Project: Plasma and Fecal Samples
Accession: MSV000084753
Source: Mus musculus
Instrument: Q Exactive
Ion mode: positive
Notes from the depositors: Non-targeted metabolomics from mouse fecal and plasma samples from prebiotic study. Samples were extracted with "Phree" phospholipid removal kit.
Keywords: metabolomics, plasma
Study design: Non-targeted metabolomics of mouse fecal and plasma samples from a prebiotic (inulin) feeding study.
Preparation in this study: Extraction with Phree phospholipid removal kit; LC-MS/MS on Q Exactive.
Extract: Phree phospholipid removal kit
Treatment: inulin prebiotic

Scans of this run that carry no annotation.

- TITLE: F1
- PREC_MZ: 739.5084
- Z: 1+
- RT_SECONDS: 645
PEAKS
462.213 = 47
416.207 = 41
406.150 = 75
398.196 = 38
388.140 = 56
360.144 = 44
344.150 = 85
342.134 = 73
314.139 = 58
298.144 = 100
296.128 = 100
270.149 = 37
268.133 = 52
219.065 = 74

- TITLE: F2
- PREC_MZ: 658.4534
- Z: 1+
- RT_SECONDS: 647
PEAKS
391.212 = 87
363.217 = 41
335.149 = 33
317.139 = 95
307.081 = 52
289.144 = 100
279.086 = 34
263.092 = 44
261.076 = 54
243.065 = 37
233.081 = 59
219.065 = 38
215.070 = 98
187.076 = 50

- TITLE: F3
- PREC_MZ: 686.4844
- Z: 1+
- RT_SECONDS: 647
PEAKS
437.217 = 28
391.212 = 100
381.155 = 28
363.217 = 39
335.149 = 28
317.139 = 79
307.081 = 38
289.144 = 84
263.092 = 26
261.076 = 36
243.065 = 27
233.081 = 41
215.071 = 69
187.076 = 36

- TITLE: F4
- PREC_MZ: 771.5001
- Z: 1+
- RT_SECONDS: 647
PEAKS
131.082 = 16
89.061 = 1
85.077 = 100

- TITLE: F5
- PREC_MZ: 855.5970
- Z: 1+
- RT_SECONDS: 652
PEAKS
514.281 = 32
504.224 = 38
458.218 = 41
448.161 = 54
440.207 = 15
430.150 = 22
420.166 = 22
402.155 = 100
384.145 = 69
374.160 = 19
356.150 = 53
338.139 = 50
328.155 = 20
310.144 = 35

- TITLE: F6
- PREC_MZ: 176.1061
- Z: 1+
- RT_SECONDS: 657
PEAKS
176.106 = 40
161.082 = 1
153.090 = 3
136.087 = 1
136.075 = 1
135.079 = 100
134.072 = 43
109.040 = 2
108.069 = 5
96.045 = 1
95.061 = 3
94.053 = 15
93.045 = 4
82.053 = 6

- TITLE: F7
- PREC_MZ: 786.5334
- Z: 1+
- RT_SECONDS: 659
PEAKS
445.223 = 57
435.166 = 42
389.160 = 63
379.103 = 60
371.149 = 27
361.092 = 26
351.108 = 38
343.154 = 21
333.097 = 100
315.087 = 80
289.107 = 21
287.092 = 44
269.081 = 42
241.086 = 25

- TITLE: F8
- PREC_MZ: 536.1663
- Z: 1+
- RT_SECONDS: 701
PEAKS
503.108 = 5
415.037 = 13
359.029 = 8
344.977 = 16
299.062 = 100
283.031 = 6
281.051 = 11
239.095 = 8
225.043 = 5
223.064 = 4
221.085 = 3
167.056 = 27
149.045 = 15
91.058 = 9

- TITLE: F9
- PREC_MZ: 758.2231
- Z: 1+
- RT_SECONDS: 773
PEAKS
429.090 = 12
415.038 = 14
359.029 = 39
355.070 = 14
344.977 = 15
299.062 = 100
285.010 = 9
281.051 = 11
239.095 = 25
225.043 = 19
221.085 = 7
167.056 = 32
149.045 = 16
91.058 = 29

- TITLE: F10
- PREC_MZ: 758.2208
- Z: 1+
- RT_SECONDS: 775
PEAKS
429.089 = 11
415.037 = 13
359.029 = 39
355.070 = 13
344.977 = 16
299.062 = 100
285.010 = 10
281.051 = 10
239.095 = 24
225.043 = 19
221.085 = 8
167.056 = 34
149.045 = 16
91.058 = 27

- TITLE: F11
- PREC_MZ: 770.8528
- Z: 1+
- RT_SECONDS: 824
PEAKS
430.915 = 12
362.927 = 26
294.939 = 6
226.952 = 100
158.964 = 43
90.977 = 28

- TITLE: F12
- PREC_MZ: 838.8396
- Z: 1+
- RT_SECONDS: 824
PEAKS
498.906 = 5
430.915 = 34
362.927 = 38
294.940 = 9
237.956 = 9
226.952 = 100
200.066 = 4
198.975 = 6
158.964 = 35
119.064 = 4
103.911 = 4
90.977 = 25
86.097 = 4
77.035 = 3

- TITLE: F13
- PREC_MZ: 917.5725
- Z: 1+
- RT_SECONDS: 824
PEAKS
917.573 = 100
878.277 = 4
825.528 = 10
763.571 = 39
339.046 = 39
321.036 = 4
279.027 = 3
265.009 = 14
246.999 = 20
204.989 = 3
195.005 = 8
176.992 = 24
95.087 = 3
76.020 = 2

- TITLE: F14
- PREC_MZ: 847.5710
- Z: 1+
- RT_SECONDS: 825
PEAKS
755.516 = 10
675.549 = 8
648.748 = 7
517.292 = 41
516.367 = 6
507.268 = 28
313.274 = 14
269.040 = 26
251.029 = 6
219.008 = 6
195.003 = 100
193.131 = 5
176.992 = 30
91.922 = 10

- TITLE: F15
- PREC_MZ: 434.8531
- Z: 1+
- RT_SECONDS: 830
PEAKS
288.922 = 36
240.913 = 1
220.935 = 82
143.895 = 1
124.088 = 1
90.977 = 100
81.071 = 1
79.868 = 1
